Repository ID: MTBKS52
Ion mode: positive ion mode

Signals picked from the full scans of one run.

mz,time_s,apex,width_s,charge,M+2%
158.965,10,7.0e1,5,-,-
213.912,42,1.8e2,3,-,-
225.983,42,1.5e2,3,-,-
224.984,42,1.2e2,3,-,-
151.038,42,1.1e2,5,-,-
382.910,42,1.0e2,4,-,-
670.781,42,6.6e1,3,-,-
110.005,43,7.5e2,3,-,-
223.984,43,3.7e2,4,-,-
182.960,43,2.9e2,3,-,-
112.010,43,2.7e2,4,-,-
111.014,43,2.7e2,5,-,-
200.969,43,2.3e2,4,-,-
140.963,43,2.2e2,3,-,-
114.993,43,1.4e2,4,1,16
640.837,43,1.4e2,3,-,-
128.024,43,1.2e2,4,-,-
268.942,43,1.0e2,4,-,-
183.963,43,9.4e1,3,-,-
384.911,43,9.0e1,3,-,-
671.789,43,8.9e1,2,-,-
112.972,43,8.2e1,4,-,-
202.971,43,7.8e1,3,-,-
642.826,43,7.4e1,3,-,-
299.893,43,7.0e1,3,-,-
410.905,43,6.7e1,4,-,-
140.965,43,2.0e2,4,-,-
254.934,43,1.5e2,4,-,-
255.931,43,6.9e1,4,-,-
214.912,44,6.7e1,5,-,-
274.866,46,3.2e2,3,-,-
694.630,46,1.7e2,3,-,-
946.484,46,1.5e2,3,1,-
780.575,46,1.1e2,4,-,-
612.676,46,8.5e1,2,-,-
1073.410,46,6.1e1,2,-,-
846.554,46,6.0e1,2,-,-
526.723,47,4.8e2,3,-,-
442.772,47,3.2e2,3,-,-
528.722,47,2.4e2,3,-,-
626.651,47,2.2e2,3,-,-
880.511,47,1.6e2,4,-,-
610.678,47,1.6e2,3,-,-
778.583,47,1.5e2,3,-,-
964.459,47,1.4e2,3,-,-
444.772,47,1.3e2,3,-,-
696.631,47,1.2e2,4,-,-
358.820,47,1.1e2,3,-,-
1114.388,47,1.0e2,3,1,-
1040.430,47,7.8e1,4,-,-
1198.337,47,7.2e1,2,-,-
1081.404,47,7.0e1,3,-,-
290.833,47,2.8e3,3,-,-
206.876,47,1.7e3,3,-,-
542.694,47,1.4e3,4,1,56
458.742,47,1.1e3,4,1,-
122.925,47,1.0e3,3,-,-
292.836,47,1.0e3,4,-,-
208.881,47,6.0e2,3,-,-
710.604,47,2.3e2,4,-,-
374.792,47,2.1e2,3,-,-
878.507,47,1.9e2,3,-,-
794.557,47,1.8e2,3,-,-
962.456,47,1.6e2,2,-,-
884.470,47,1.6e2,2,-,-
462.740,47,1.2e2,2,-,-
1130.358,47,1.2e2,2,-,-
1030.446,47,1.1e2,3,-,-
954.450,47,8.6e1,4,-,-
207.889,47,8.4e1,3,-,-
966.442,47,8.1e1,3,-,-
1124.365,47,7.9e1,4,-,-
1208.308,47,7.4e1,3,-,-
1376.236,47,6.4e1,3,-,-
1168.352,47,6.2e1,2,-,-
124.927,48,2.1e2,4,-,-
628.650,48,1.8e2,3,-,-
548.661,48,1.7e2,2,-,-
294.834,48,1.4e2,4,-,-
1046.423,48,1.1e2,4,-,-
364.776,48,8.1e1,2,-,-
212.843,49,3.4e2,4,-,-
185.031,49,5.4e2,2,-,-
171.016,49,2.7e2,2,-,-
348.758,49,1.7e2,3,-,-
105.116,49,9.3e1,2,-,-
486.672,49,7.8e1,2,-,-
147.078,50,3.4e2,4,-,-
174.892,50,1.9e2,5,-,-
133.063,50,7.9e1,2,-,-
130.050,51,4.4e2,4,-,-
186.017,51,7.3e1,3,-,-
148.059,51,5.6e2,3,1,-
102.060,51,1.1e2,4,-,-
215.015,52,8.5e1,4,-,-
219.021,52,1.5e2,4,-,-
219.024,53,1.4e2,4,-,-
455.090,54,3.6e2,3,-,-
138.057,54,2.3e2,3,-,-
293.053,55,4.4e2,2,-,-
263.008,55,4.0e2,8,-,-
148.063,56,2.2e2,6,-,-
490.150,56,2.1e2,6,-,-
543.094,56,1.3e3,3,-,-
382.060,56,8.4e2,5,-,-
363.053,56,2.4e2,2,-,-
545.097,56,1.8e2,3,1,-
289.083,56,1.5e2,3,-,-
384.059,56,1.2e2,3,-,-
706.137,56,1.2e2,2,-,-
527.118,56,1.1e2,3,-,-
325.098,57,7.9e2,2,-,-
127.041,57,3.7e2,4,-,-
343.110,57,3.5e2,2,-,-
335.049,57,3.0e2,3,-,-
276.109,57,2.9e2,3,-,-
145.051,57,2.6e2,3,-,-
505.146,57,1.7e2,3,-,-
685.194,57,1.4e2,2,1,-
163.060,57,1.3e2,4,-,-
361.121,57,1.2e2,3,-,-
123.058,57,1.2e2,3,-,-
883.184,57,8.2e1,3,2,-
900.140,57,7.6e1,3,-,-
259.079,57,6.3e1,2,-,-
381.044,57,2.8e3,3,-,-
544.105,57,2.2e2,4,-,-
712.145,57,1.2e2,4,2,-
783.158,57,9.4e1,3,-,-
558.048,57,8.8e1,4,-,-
1407.311,57,7.8e1,3,-,-
365.087,58,4.0e2,6,-,-
723.145,58,3.1e2,4,1,-
738.097,58,1.9e2,5,-,-
1065.223,58,1.6e2,4,-,-
541.099,58,1.2e2,4,1,-
576.063,58,1.0e2,2,-,-
707.166,58,8.3e1,2,-,-
489.165,58,8.0e1,5,-,-
448.150,58,6.0e1,3,-,-
396.016,58,1.0e2,7,-,-
476.131,58,9.7e1,8,-,-
837.069,58,6.8e1,7,-,-
837.056,59,8.4e1,5,-,-
859.054,59,7.5e1,4,-,-
118.089,60,6.8e1,5,-,-
118.091,62,6.6e1,7,-,-
130.054,63,6.5e1,4,-,-
263.013,64,1.5e2,5,-,-
277.961,66,7.0e1,6,-,-
276.109,70,6.8e1,4,-,-
381.063,77,1.3e2,4,1,-
118.091,77,8.2e1,4,-,-
133.034,85,7.1e1,5,-,-
150.060,86,1.4e2,5,-,-
169.012,88,2.6e2,3,-,-
462.955,88,1.3e2,4,-,-
227.012,88,7.9e1,3,-,-
125.028,88,7.3e1,3,-,-
222.058,88,7.0e1,3,1,-
337.075,89,1.8e2,3,-,-
242.985,89,1.3e2,3,-,-
393.959,89,1.3e2,4,-,-
322.068,89,6.4e1,5,2,-
129.020,90,1.5e2,4,-,-
139.006,90,1.4e2,3,-,-
165.055,101,1.8e2,8,1,-
123.048,101,1.8e2,7,-,-
322.074,103,7.6e1,15,2,-
141.962,107,7.0e1,22,-,-
332.120,110,1.1e2,2,-,-
542.026,110,6.7e1,2,-,-
113.038,111,2.4e2,3,-,-
182.079,113,4.0e2,4,1,-
307.068,113,2.8e2,3,2,-
165.054,113,2.6e2,4,-,-
613.121,113,1.6e2,3,-,-
136.079,113,1.4e2,3,-,-
484.079,113,8.2e1,4,-,-
484.089,113,9.2e1,3,-,-
101.029,114,1.3e2,4,-,-
158.965,117,6.6e1,2,-,-
132.104,118,2.0e2,3,-,-
269.101,119,5.9e2,3,-,-
136.063,119,4.5e2,4,-,-
284.091,123,1.4e2,2,-,-
132.104,123,3.3e2,4,-,-
158.963,132,7.3e1,21,-,-
166.082,153,4.7e2,4,-,-
120.083,153,3.9e2,2,-,-
113.969,156,6.3e1,59,-,-
220.113,162,1.8e2,2,-,-
219.133,164,8.2e1,4,-,-
158.961,184,8.6e1,4,-,-
448.169,189,2.0e2,4,-,-
158.963,190,9.3e1,59,-,-
188.068,192,2.9e2,3,-,-
205.094,192,1.1e2,3,-,-
561.203,196,1.3e2,3,-,-
231.166,201,6.9e1,3,-,-
113.969,210,6.8e1,58,-,-
581.108,216,1.8e3,3,1,9
595.127,227,1.1e2,3,-,-
581.107,228,2.0e3,3,1,10
613.103,232,5.9e1,4,-,-
565.112,233,2.9e3,4,1,8
547.104,233,8.4e1,3,-,-
611.114,235,4.3e3,3,1,9
664.026,235,1.1e2,4,-,-
643.113,235,7.2e1,3,-,-
610.109,236,9.5e1,3,-,-
665.027,236,9.3e1,4,1,-
158.960,238,8.9e1,8,-,-
565.114,244,2.2e3,3,1,8
339.050,245,1.4e3,3,-,-
729.992,245,9.3e1,2,1,-
449.080,247,9.5e2,3,1,6
587.100,249,7.7e1,4,-,-
565.112,250,3.7e3,4,1,10
547.107,250,1.3e2,3,-,-
236.177,256,2.7e2,4,-,-
1242.117,257,9.2e1,4,-,-
434.092,257,6.0e1,3,-,-
596.129,257,2.5e3,3,1,6
649.041,257,1.7e2,4,-,-
617.106,258,9.3e1,4,-,-
480.193,260,2.0e2,3,-,-
113.968,263,6.3e1,64,-,-
757.140,263,1.6e3,3,1,13
787.148,265,1.4e3,3,1,-
626.136,265,1.8e3,3,1,5
678.037,265,1.1e2,3,-,-
463.103,265,9.8e1,3,-,-
647.116,266,7.6e1,3,-,-
463.095,266,7.4e1,6,-,-
480.195,268,1.4e2,3,1,-
482.208,270,8.1e1,4,-,-
683.097,271,2.8e2,4,-,-
595.121,271,6.9e1,7,-,-
433.089,273,2.1e2,4,1,8
339.058,279,1.5e2,4,-,-
503.159,280,2.4e2,3,1,-
311.119,280,8.4e1,3,-,-
520.155,280,6.6e1,4,1,-
323.113,280,6.3e1,3,-,-
341.124,280,6.1e1,5,-,-
147.046,281,1.3e2,4,-,-
321.049,286,6.8e1,3,-,-
158.963,289,1.1e2,94,-,-
147.046,290,7.5e1,3,-,-
801.161,291,2.5e3,3,1,12
741.146,292,2.8e3,3,1,11
493.107,292,2.7e2,3,-,-
331.066,292,2.6e2,4,-,-
774.174,292,1.7e2,3,-,-
771.155,293,5.2e3,4,1,12
639.151,302,4.5e2,3,-,-
158.962,305,1.0e2,6,-,-
577.116,306,1.7e2,3,1,-
625.136,307,1.1e2,3,1,-
741.149,307,3.4e2,3,1,-
742.144,308,8.6e1,5,-,-
771.156,310,2.0e2,4,1,-
860.131,316,7.6e1,3,-,-
985.183,318,1.5e2,2,-,-
493.098,318,2.3e3,3,1,-
831.166,331,1.0e2,4,-,-
493.101,331,1.3e2,4,1,-
689.160,332,1.7e2,4,-,-
113.968,332,6.5e1,68,-,-
801.165,340,1.4e2,4,-,-
802.155,340,6.4e1,3,-,-
689.160,342,1.6e2,4,-,-
130.971,344,7.3e1,32,-,-
411.013,347,8.6e1,3,-,-
113.968,415,6.9e1,69,-,-
331.065,426,1.7e2,6,-,-
527.125,427,9.1e1,4,-,-
293.199,430,1.6e2,5,-,-
710.317,430,7.4e1,5,-,-
275.191,431,2.9e2,5,1,-
351.198,431,1.3e2,6,-,-
195.135,431,8.2e1,6,-,-
364.118,431,1.0e2,5,-,-
130.970,450,7.7e1,85,-,-
277.210,453,7.5e1,2,-,-
353.215,457,1.4e2,5,-,-
195.136,457,1.1e2,6,-,-
714.347,457,7.2e1,5,-,-
277.207,458,1.0e2,5,-,-
279.082,463,8.6e1,5,-,-
197.150,463,7.7e1,5,-,-
179.140,463,2.6e2,7,1,-
161.132,463,2.0e2,6,-,-
482.206,463,1.1e2,4,-,-
238.060,463,1.0e2,5,-,-
269.076,463,7.9e1,7,-,-
158.963,466,1.4e2,265,-,-
113.969,478,7.1e1,75,-,-
130.970,509,6.8e1,77,-,-
113.969,535,6.7e1,35,-,-
432.215,547,2.3e2,12,1,7
387.160,548,4.5e2,13,1,-
418.201,548,1.2e2,14,-,-
105.075,548,6.4e1,13,-,-
409.144,550,1.4e2,6,-,-
409.141,552,1.3e2,13,1,-
158.964,565,1.1e2,7,-,-
158.962,573,1.0e2,6,-,-
158.964,588,1.1e2,60,-,-
112.021,604,6.2e1,53,-,-
353.253,613,7.0e1,4,-,-
353.254,628,9.4e1,14,-,-
699.310,628,6.4e1,7,-,-
519.290,629,6.8e1,8,-,-
353.257,636,6.0e1,8,-,-
158.962,636,7.8e1,5,-,-
518.292,637,2.8e2,14,1,-
518.296,651,1.1e2,9,-,-
277.210,664,1.3e2,17,1,-
478.267,673,1.6e2,12,-,-
522.282,676,6.5e1,6,-,-
579.255,679,6.3e1,5,-,-
158.966,679,6.1e1,4,-,-
478.267,681,2.0e2,21,1,-
520.308,684,5.7e2,31,1,-
579.246,684,6.4e1,6,-,-
335.245,685,6.3e1,5,-,-
158.967,695,6.5e1,3,-,-
335.246,696,8.3e1,10,-,-
353.256,698,7.5e1,27,-,-
496.312,731,1.9e2,12,-,-
497.319,732,6.4e1,8,-,-
522.322,735,1.0e2,13,-,-
522.329,739,1.2e2,9,-,-
522.327,751,7.4e1,11,-,-
184.985,803,6.1e1,29,-,-
505.224,811,7.7e1,6,-,-
465.236,813,1.1e2,8,-,-
505.220,814,9.5e1,3,-,-
539.166,814,6.1e1,8,-,-
447.226,815,7.4e1,9,-,-
465.229,816,1.1e2,3,-,-
539.153,817,6.2e1,4,-,-
311.247,819,3.0e2,22,-,-
447.229,821,9.0e1,12,1,-
539.161,821,7.5e1,11,-,-
184.988,821,6.3e1,6,-,-
505.225,823,1.2e2,14,-,-
447.232,828,6.0e1,4,-,-
184.987,836,6.6e1,6,-,-
143.964,840,6.5e1,31,-,-
485.088,844,8.8e1,3,-,-
111.525,844,6.1e1,47,-,-
447.226,867,5.9e1,6,-,-
465.235,872,8.4e1,8,-,-
184.985,872,7.5e1,7,-,-
447.225,877,8.1e1,6,-,-
505.226,881,6.3e1,11,-,-
465.239,884,9.4e1,9,-,-
141.982,887,6.1e1,6,-,-
447.230,888,9.9e1,16,-,-
465.234,888,9.7e1,9,1,-
184.983,889,8.5e1,6,-,-
184.986,892,9.1e1,20,-,-
140.999,893,6.1e1,6,-,-
141.988,894,6.2e1,7,-,-
243.882,894,8.9e1,7,-,-
505.225,894,7.2e1,10,-,-
465.241,894,6.7e1,4,-,-
143.964,897,1.0e2,18,-,-
243.880,901,9.8e1,38,-,-
186.980,901,6.3e1,14,-,-
115.971,902,6.1e1,35,-,-
243.883,906,1.0e2,7,-,-
184.984,907,1.4e2,26,-,-
140.997,908,9.6e1,23,-,-
313.262,908,6.3e1,8,-,-
111.020,908,8.2e2,58,-,-
139.991,908,2.2e2,51,-,-
507.238,908,9.0e1,14,1,-
141.985,909,1.2e2,22,-,-
143.963,910,1.3e2,37,-,-
100.514,910,2.4e2,46,-,-
100.017,911,6.4e1,41,-,-
182.967,911,6.6e1,7,-,-
507.245,912,1.0e2,6,-,-
111.525,912,1.5e2,44,-,-
112.019,913,4.4e2,52,-,-
113.020,913,1.0e2,42,-,-
427.280,916,6.3e1,3,-,-
507.239,916,1.0e2,25,-,-
186.978,916,6.6e1,16,-,-
538.507,918,6.2e1,4,-,-
559.097,918,6.2e2,3,1,39
112.522,918,1.0e2,47,-,-
554.148,918,6.5e1,3,-,-
371.085,919,2.0e2,3,-,-
141.985,919,1.0e2,12,-,-
184.985,919,1.2e2,17,-,-
